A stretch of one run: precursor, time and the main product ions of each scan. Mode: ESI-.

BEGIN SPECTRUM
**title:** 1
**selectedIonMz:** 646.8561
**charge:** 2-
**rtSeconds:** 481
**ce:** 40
#mass/charge height
102.9553 22
127.1183 18
140.6687 18
217.2443 46
217.2700 100
300.9738 30
301.0080 38
353.4719 21
END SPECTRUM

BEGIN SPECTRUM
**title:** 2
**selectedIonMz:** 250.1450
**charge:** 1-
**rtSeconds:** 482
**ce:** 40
#mass/charge height
112.9846 73
113.9879 61
180.9736 3
217.2256 3
217.2636 7
250.1448 100
END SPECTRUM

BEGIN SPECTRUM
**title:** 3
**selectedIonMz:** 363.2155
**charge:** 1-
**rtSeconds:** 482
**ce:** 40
#mass/charge height
86.9927 2
102.9880 3
114.9875 13
130.9825 31
143.0725 3
158.9777 65
171.1020 24
195.1394 3
223.9012 2
226.9658 27
277.2173 45
295.1925 4
295.2278 100
300.9953 13
302.9887 3
317.2093 28
322.9959 4
343.0020 5
361.2019 2
363.2153 89
END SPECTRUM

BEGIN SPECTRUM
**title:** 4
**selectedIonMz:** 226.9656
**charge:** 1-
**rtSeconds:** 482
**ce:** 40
#mass/charge height
70.9983 3
86.9882 2
86.9935 8
92.9952 3
102.9877 13
114.9877 15
130.9826 77
140.9963 6
142.9933 7
158.9777 100
159.0561 2
162.9997 6
172.2161 2
178.9942 6
181.0723 4
187.0019 5
206.9897 7
207.0087 3
210.9767 4
219.1312 2
END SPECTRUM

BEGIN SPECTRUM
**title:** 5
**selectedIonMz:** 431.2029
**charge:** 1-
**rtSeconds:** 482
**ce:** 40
#mass/charge height
56.9473 9
112.9844 57
114.9886 11
130.9844 34
158.9776 100
165.0569 11
182.2327 10
226.9663 58
277.2207 16
283.0012 12
295.2326 28
300.9607 17
301.0027 83
363.2155 71
379.6856 10
END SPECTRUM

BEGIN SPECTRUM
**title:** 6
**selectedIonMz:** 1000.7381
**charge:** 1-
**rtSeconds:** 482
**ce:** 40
#mass/charge height
215.1345 60
215.1613 66
264.0151 12
279.2337 100
283.1017 11
300.9842 38
1000.7393 59
END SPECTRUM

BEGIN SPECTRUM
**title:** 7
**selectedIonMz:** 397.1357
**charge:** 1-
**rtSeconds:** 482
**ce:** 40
#mass/charge height
59.0131 20
71.0132 12
73.0291 8
89.0243 19
90.0316 6
90.9331 15
96.9595 16
101.0242 14
113.0241 8
140.9949 6
146.9238 9
167.0878 11
192.9294 14
217.0756 7
240.9923 10
288.9946 9
300.9751 18
301.0139 13
320.8783 6
376.9958 9
397.1368 100
END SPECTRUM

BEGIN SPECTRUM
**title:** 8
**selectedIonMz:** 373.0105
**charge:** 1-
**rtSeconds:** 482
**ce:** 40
#mass/charge height
110.9750 11
146.9604 65
172.1710 10
174.9552 100
208.9775 22
214.9170 14
214.9495 10
214.9914 46
215.0276 10
225.0099 28
236.9498 18
264.9909 14
269.0026 10
292.9850 15
300.9933 24
304.9125 66
312.9968 19
332.9984 17
352.9934 11
353.0041 11
357.0110 62
END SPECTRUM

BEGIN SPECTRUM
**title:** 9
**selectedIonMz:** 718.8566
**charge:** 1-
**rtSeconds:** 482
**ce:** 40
#mass/charge height
147.0463 7
215.1506 100
224.2529 7
300.9959 27
613.6335 8
END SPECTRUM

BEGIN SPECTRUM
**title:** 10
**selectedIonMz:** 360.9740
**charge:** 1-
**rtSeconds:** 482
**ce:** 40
#mass/charge height
89.0232 98
96.9598 13
112.9856 23
137.9612 9
157.0109 100
221.1585 8
252.9903 20
280.9864 12
293.1804 26
293.2167 66
301.0025 67
315.1978 15
329.4036 10
340.9911 26
END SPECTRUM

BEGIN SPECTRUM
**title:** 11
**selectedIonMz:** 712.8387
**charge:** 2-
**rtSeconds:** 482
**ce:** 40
#mass/charge height
133.9743 9
146.0669 9
215.7166 100
300.9746 13
301.0081 20
843.9091 9
1165.9070 12
1330.0752 11
END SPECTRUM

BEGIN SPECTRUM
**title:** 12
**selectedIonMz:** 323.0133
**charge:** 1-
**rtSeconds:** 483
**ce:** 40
#mass/charge height
60.9492 14
79.0823 13
96.9598 28
133.0240 16
178.9938 21
193.9056 14
196.7722 16
199.0012 22
214.9939 23
216.9916 27
219.0073 20
234.2657 15
254.9299 18
262.9963 36
265.1485 67
283.0049 22
295.9682 17
300.9625 27
301.0051 100
302.9916 63
312.9109 14
END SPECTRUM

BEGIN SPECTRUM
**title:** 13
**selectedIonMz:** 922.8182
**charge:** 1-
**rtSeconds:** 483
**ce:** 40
#mass/charge height
168.9813 10
214.1208 100
214.1471 48
254.9215 9
254.9597 9
300.8822 10
300.9942 39
326.6843 9
436.4568 9
460.7073 9
END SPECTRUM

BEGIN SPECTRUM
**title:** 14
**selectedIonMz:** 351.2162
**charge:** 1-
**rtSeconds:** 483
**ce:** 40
#mass/charge height
53.9691 11
87.0883 10
96.9597 31
97.8736 10
104.0275 11
178.9932 15
215.1685 100
215.1949 30
226.9957 16
244.9873 11
247.0030 19
283.2308 37
290.9877 25
301.0047 27
305.2107 12
310.9959 12
351.2201 17
END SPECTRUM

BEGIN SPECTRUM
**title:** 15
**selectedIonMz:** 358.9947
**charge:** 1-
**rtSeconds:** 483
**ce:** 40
#mass/charge height
86.9862 30
87.0082 43
112.9857 88
122.8825 34
154.9743 31
165.7961 31
214.8762 32
215.0456 29
215.1465 91
215.1906 100
215.2183 30
222.9636 63
250.9966 27
254.9894 39
273.3327 29
290.9896 32
295.1845 35
298.9986 33
300.9863 50
318.9856 38
338.9909 54
342.9666 32
END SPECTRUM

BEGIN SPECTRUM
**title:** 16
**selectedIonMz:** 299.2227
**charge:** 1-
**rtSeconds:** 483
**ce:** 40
#mass/charge height
57.9054 4
92.9951 4
94.9246 9
116.9956 5
150.9894 12
185.0081 6
186.0153 4
190.9936 7
217.0659 29
237.2220 26
238.9949 9
278.9903 23
281.2120 47
282.9951 27
299.2225 100
END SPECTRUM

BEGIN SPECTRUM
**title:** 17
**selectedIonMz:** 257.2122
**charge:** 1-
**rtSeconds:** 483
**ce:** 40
#mass/charge height
71.0495 5
92.9952 5
132.9916 4
140.9957 7
169.1605 9
183.1771 10
188.9985 5
190.9946 5
192.9898 4
193.0117 4
211.2094 16
216.9928 13
228.9906 8
236.9998 10
257.2122 100
END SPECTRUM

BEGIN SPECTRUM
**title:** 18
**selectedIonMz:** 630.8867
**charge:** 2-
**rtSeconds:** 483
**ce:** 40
#mass/charge height
147.7030 10
153.1516 10
215.9554 100
300.9756 16
301.0137 18
360.1292 9
364.7996 11
670.2673 12
END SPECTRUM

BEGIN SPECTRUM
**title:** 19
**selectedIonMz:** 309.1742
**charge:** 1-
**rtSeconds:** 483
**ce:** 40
#mass/charge height
79.9566 5
96.9588 36
104.9528 100
110.9747 22
112.9858 12
122.0227 4
146.9620 8
150.9548 7
172.9423 11
174.9574 8
178.9491 5
204.9911 7
224.9975 5
240.9341 9
240.9927 12
268.9890 15
272.8346 5
288.9958 14
291.1996 7
300.9715 15
301.0145 11
309.1750 95
END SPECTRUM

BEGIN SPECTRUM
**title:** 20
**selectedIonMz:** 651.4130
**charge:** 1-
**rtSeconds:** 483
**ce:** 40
#mass/charge height
79.9014 33
146.9621 36
159.0170 43
174.9565 48
301.0062 100
381.9468 35
529.7604 35
END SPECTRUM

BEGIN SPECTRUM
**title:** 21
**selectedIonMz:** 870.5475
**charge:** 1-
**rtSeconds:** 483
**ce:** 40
#mass/charge height
150.9506 43
166.9016 38
208.0853 34
300.9581 71
301.0103 100
474.1183 36
768.1500 38
END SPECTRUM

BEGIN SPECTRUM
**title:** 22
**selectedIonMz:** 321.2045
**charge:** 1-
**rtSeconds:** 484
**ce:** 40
#mass/charge height
55.9661 3
96.9594 4
107.9450 3
146.9607 4
174.9561 7
194.9940 3
215.8961 29
216.9910 3
240.9933 3
252.9913 7
253.2176 21
254.9894 5
260.9989 4
271.1718 3
272.9994 6
273.1860 4
280.9869 5
301.0047 9
305.1806 3
321.2054 100
END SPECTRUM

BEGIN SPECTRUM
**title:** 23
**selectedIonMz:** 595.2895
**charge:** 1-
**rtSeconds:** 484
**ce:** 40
#mass/charge height
78.9583 18
152.9950 71
241.0143 17
279.2374 52
300.9711 55
301.0133 27
406.2899 13
467.3814 13
478.0247 13
595.2922 100
END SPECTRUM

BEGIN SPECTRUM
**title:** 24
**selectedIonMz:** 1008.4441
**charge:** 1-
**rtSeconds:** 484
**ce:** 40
#mass/charge height
89.9162 10
217.0268 100
230.0524 12
260.8519 11
300.9933 26
389.2818 13
781.7151 12
877.8620 15
END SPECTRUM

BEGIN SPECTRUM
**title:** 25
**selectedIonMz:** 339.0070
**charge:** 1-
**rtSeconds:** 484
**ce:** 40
#mass/charge height
135.1567 5
183.0138 12
197.0291 5
215.0837 35
215.1100 25
235.7697 5
271.2281 100
278.9884 8
290.9871 11
298.9974 16
300.9907 19
303.0752 5
318.9873 8
END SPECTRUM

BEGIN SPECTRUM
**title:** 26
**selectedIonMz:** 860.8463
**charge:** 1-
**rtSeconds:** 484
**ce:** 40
#mass/charge height
300.9678 67
301.0096 100
302.2986 24
323.6783 25
710.0665 41
710.1882 33
END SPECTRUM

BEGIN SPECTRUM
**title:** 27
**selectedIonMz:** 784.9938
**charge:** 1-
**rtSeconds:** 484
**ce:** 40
#mass/charge height
163.0986 13
300.9776 100
301.0216 24
710.9622 36
END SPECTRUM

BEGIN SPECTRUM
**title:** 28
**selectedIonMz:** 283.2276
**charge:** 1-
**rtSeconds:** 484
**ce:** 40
#mass/charge height
92.9946 4
166.9939 8
194.9885 11
202.9940 5
214.9944 6
216.9917 21
223.0027 7
242.9900 13
254.9872 8
262.9942 8
268.0419 5
283.2319 100
END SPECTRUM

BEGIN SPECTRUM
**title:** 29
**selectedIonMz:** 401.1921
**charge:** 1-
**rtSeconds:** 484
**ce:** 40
#mass/charge height
63.9366 3
96.9600 12
112.9848 18
226.9940 4
245.0528 4
248.9631 4
265.1479 32
265.2207 8
300.9763 14
301.0178 9
319.1975 5
333.2051 100
340.9922 6
355.1851 8
381.0022 6
END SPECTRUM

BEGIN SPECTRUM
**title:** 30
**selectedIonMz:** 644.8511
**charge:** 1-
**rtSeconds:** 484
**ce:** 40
#mass/charge height
78.0541 8
214.0212 38
214.0473 100
263.0798 9
300.9717 18
301.0118 16
316.1710 8
423.2475 9
END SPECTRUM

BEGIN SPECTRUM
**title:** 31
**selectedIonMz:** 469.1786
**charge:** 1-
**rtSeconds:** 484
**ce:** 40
#mass/charge height
96.9598 31
112.9844 53
248.9628 13
264.9960 10
265.1482 65
300.9990 59
333.1390 16
333.2044 100
401.1987 9
END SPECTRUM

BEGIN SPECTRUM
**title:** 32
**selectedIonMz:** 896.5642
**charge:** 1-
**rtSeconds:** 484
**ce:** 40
#mass/charge height
192.8626 35
300.9594 65
301.0112 100
328.7237 39
367.7160 40
631.4893 54
666.2922 41
709.7391 39
END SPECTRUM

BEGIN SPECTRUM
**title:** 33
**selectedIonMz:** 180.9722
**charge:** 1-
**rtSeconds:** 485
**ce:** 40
#mass/charge height
59.0131 2
68.9951 1
71.0127 2
89.0232 2
101.0232 2
112.9845 100
149.0105 1
163.0625 1
166.0286 2
END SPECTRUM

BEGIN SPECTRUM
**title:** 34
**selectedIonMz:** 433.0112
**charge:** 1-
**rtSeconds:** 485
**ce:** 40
#mass/charge height
112.9852 67
127.0140 27
152.9957 49
160.9776 33
297.1575 54
297.2459 39
300.9761 35
365.2353 100
392.9932 32
397.7944 33
412.9926 39
433.0120 86
END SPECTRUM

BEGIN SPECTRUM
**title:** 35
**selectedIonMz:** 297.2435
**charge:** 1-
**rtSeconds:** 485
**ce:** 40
#mass/charge height
92.9277 1
132.9810 1
149.0104 1
160.9778 2
169.1248 1
183.0116 9
183.1385 17
183.1786 1
184.0192 3
190.9933 1
197.1564 1
216.0125 1
228.9680 1
228.9924 2
229.1845 2
256.9878 2
264.9887 1
276.9951 2
279.2330 7
295.2324 1
297.2433 100
END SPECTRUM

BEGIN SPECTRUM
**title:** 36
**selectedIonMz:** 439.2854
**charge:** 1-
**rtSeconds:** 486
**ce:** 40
#mass/charge height
166.9253 4
174.9561 2
234.9135 2
266.7206 2
300.9980 13
330.9814 2
369.2839 4
371.2968 6
378.9999 2
379.2684 3
395.2968 9
397.2808 3
399.0045 2
419.0072 2
439.2853 100
END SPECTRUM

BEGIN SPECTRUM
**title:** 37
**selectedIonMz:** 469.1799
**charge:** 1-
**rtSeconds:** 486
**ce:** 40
#mass/charge height
65.0627 4
92.1033 4
96.9595 6
112.9845 32
136.9630 4
141.1080 5
248.9626 9
265.1476 28
300.9715 17
301.0149 10
333.1392 8
333.2050 100
388.9909 4
401.1980 11
429.1005 5
469.1868 8
END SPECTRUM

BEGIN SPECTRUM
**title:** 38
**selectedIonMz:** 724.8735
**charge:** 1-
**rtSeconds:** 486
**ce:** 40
#mass/charge height
112.9854 21
135.8573 20
254.7970 18
300.9772 100
301.0185 25
316.9520 20
663.3145 16
710.1372 43
END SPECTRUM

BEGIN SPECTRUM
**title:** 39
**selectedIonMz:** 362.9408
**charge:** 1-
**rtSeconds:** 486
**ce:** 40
#mass/charge height
86.9930 3
102.9881 5
114.9875 17
130.9825 44
156.8015 3
158.9776 100
160.0226 3
171.1039 7
214.0373 45
226.9656 44
271.1729 3
277.2205 8
294.9548 4
295.2277 52
300.9695 4
301.0105 7
302.9883 7
317.2107 15
322.9969 6
342.9937 3
END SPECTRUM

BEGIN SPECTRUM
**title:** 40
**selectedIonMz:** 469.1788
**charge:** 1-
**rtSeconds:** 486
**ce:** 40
#mass/charge height
53.9926 5
96.9597 10
112.9846 35
180.9753 7
206.1299 4
213.8935 79
248.9651 9
264.9906 5
265.1478 23
301.0004 18
333.2045 100
344.0887 4
355.1847 5
389.0091 4
401.1950 8
END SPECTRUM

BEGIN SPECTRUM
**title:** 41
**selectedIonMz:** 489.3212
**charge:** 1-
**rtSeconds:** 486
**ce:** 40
#mass/charge height
67.0490 8
75.9462 9
87.9476 9
97.9785 8
112.9848 9
120.0023 9
120.9618 24
148.9562 100
178.8206 8
206.2622 10
214.9988 15
215.0236 99
216.9445 40
284.9310 50
285.2491 10
300.9886 32
352.9200 12
427.3259 10
489.3233 92
END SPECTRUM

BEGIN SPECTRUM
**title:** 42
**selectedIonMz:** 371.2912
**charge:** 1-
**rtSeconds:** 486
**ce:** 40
#mass/charge height
89.0364 6
112.9858 8
138.9293 13
161.0940 10
162.2075 5
166.9233 31
174.9571 11
223.0308 6
226.2210 23
234.9140 9
300.9773 21
301.0143 12
309.2958 18
330.9853 8
350.9904 14
371.2892 100
END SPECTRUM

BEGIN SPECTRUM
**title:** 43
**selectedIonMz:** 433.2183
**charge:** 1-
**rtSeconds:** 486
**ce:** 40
#mass/charge height
78.9582 17
112.9855 45
118.8961 9
152.9966 20
160.9769 21
198.7937 11
216.1461 100
228.9647 11
284.9780 14
297.2138 14
297.2409 47
300.9672 11
301.0004 25
346.9957 10
365.2284 49
END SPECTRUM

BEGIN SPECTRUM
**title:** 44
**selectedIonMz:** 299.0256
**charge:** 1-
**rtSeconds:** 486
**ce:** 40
#mass/charge height
94.9244 10
146.9876 6
150.9879 32
183.1401 11
184.1441 22
208.9781 9
218.9897 9
222.9986 6
237.2222 100
238.9943 13
259.0014 7
266.9658 15
278.9904 24
280.2401 10
281.2120 47
282.9952 63
END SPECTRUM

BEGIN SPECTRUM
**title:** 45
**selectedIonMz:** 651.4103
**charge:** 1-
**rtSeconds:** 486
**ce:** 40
#mass/charge height
61.9708 42
87.0613 37
146.9610 44
174.9571 100
290.7869 41
300.9696 74
301.0141 80
351.9248 45
601.1605 41
END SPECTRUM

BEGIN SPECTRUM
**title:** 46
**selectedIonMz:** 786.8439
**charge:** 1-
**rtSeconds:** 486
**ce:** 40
#mass/charge height
80.1162 85
86.1206 71
300.9702 79
301.0044 100
342.0148 77
346.8457 84
601.6987 71
END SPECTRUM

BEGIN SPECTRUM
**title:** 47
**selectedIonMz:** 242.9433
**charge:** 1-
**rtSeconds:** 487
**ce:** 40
#mass/charge height
118.9651 15
146.9602 71
160.9761 3
174.9554 100
END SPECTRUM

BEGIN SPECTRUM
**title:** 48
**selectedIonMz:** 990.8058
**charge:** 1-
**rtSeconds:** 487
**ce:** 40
#mass/charge height
101.0156 19
173.1600 18
300.9872 100
409.3233 20
END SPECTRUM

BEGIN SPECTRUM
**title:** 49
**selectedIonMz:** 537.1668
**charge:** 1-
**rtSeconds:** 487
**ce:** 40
#mass/charge height
52.9648 10
96.9595 14
106.0966 9
112.9843 81
125.0969 12
217.9878 21
218.0138 42
248.9632 27
265.1522 36
300.9936 22
333.1407 23
333.2038 100
401.1950 19
453.1849 10
END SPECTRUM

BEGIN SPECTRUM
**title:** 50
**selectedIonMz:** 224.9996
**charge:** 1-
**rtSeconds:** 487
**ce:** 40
#mass/charge height
71.0132 2
74.9859 2
74.9903 9
89.0232 31
92.9952 3
110.9758 4
128.9960 5
133.9457 2
150.9894 4
156.9915 5
157.0110 11
179.0573 4
180.0440 3
204.9896 21
205.0107 4
208.9758 100
END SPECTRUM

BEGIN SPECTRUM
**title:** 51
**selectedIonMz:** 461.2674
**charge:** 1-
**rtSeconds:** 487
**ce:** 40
#mass/charge height
152.9972 22
279.2370 13
300.9831 19
461.2670 100
END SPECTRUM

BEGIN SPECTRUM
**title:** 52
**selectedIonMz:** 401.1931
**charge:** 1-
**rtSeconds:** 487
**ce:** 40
#mass/charge height
96.9601 7
101.9467 4
112.9845 27
123.8554 4
134.0391 4
194.0834 5
265.1516 16
275.9418 5
284.7264 4
300.9719 16
301.0140 11
320.9982 6
333.2049 100
340.9868 8
355.1798 49
380.9996 7
END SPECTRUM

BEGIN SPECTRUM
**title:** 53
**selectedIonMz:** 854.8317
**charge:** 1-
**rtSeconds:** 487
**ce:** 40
#mass/charge height
62.4455 9
62.4489 16
81.4497 7
88.6022 9
213.5728 100
213.5988 49
219.8161 8
301.0060 27
783.3127 9
END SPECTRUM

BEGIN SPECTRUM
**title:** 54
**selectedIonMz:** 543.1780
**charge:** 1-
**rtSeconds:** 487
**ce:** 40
#mass/charge height
112.9846 91
113.0322 9
214.8635 100
214.8888 15
271.2278 52
300.9770 16
339.2155 55
END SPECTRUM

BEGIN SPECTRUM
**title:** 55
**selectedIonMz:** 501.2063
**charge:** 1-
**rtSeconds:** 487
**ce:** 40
#mass/charge height
81.0267 12
83.8898 12
112.9856 56
160.9774 18
297.2469 35
301.0009 100
365.2365 46
448.0871 14
461.0219 15
END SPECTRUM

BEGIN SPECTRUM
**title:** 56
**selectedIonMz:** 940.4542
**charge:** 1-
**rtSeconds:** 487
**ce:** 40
#mass/charge height
67.9477 26
110.1503 26
300.9851 100
508.1711 29
512.1857 31
END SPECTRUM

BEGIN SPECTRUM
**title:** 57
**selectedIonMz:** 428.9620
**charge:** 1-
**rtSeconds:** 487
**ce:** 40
#mass/charge height
89.0231 77
112.9852 29
116.8560 16
157.0105 100
225.0011 18
300.9911 46
333.9245 15
386.1477 16
388.9996 22
409.0043 17
END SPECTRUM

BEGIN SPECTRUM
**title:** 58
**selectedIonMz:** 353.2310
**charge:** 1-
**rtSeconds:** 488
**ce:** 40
#mass/charge height
96.9600 7
120.9620 8
145.8415 2
146.8705 2
148.9564 26
174.9578 2
216.9443 14
239.2385 3
264.9930 4
267.2361 3
284.9365 5
285.2093 7
285.2434 100
300.9686 7
301.0121 7
305.2113 2
307.2289 3
312.9907 3
332.9998 3
END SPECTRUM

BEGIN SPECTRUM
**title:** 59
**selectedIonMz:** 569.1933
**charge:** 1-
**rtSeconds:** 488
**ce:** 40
#mass/charge height
66.9856 9
112.9856 35
123.1098 9
160.9771 17
213.2367 9
214.0241 53
214.0499 100
223.1889 9
286.8744 10
297.2476 18
300.9667 17
301.0082 30
365.2328 20
END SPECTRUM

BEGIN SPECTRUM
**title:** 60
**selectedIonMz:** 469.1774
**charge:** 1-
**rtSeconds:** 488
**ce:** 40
#mass/charge height
96.9595 8
112.9845 34
123.0754 5
146.9617 8
174.9568 14
213.7766 8
213.7979 100
226.7407 5
248.9626 8
265.1517 19
300.9767 19
333.2050 45
355.1807 55
401.1926 18
449.0089 6
END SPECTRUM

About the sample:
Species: Triticum aestivum
MS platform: Thermo Q Exactive HF-X Orbitrap
Extract: 80% methanol
Method: negative polarity, C18
Material: grain
Strain: Zhengmai 7698
This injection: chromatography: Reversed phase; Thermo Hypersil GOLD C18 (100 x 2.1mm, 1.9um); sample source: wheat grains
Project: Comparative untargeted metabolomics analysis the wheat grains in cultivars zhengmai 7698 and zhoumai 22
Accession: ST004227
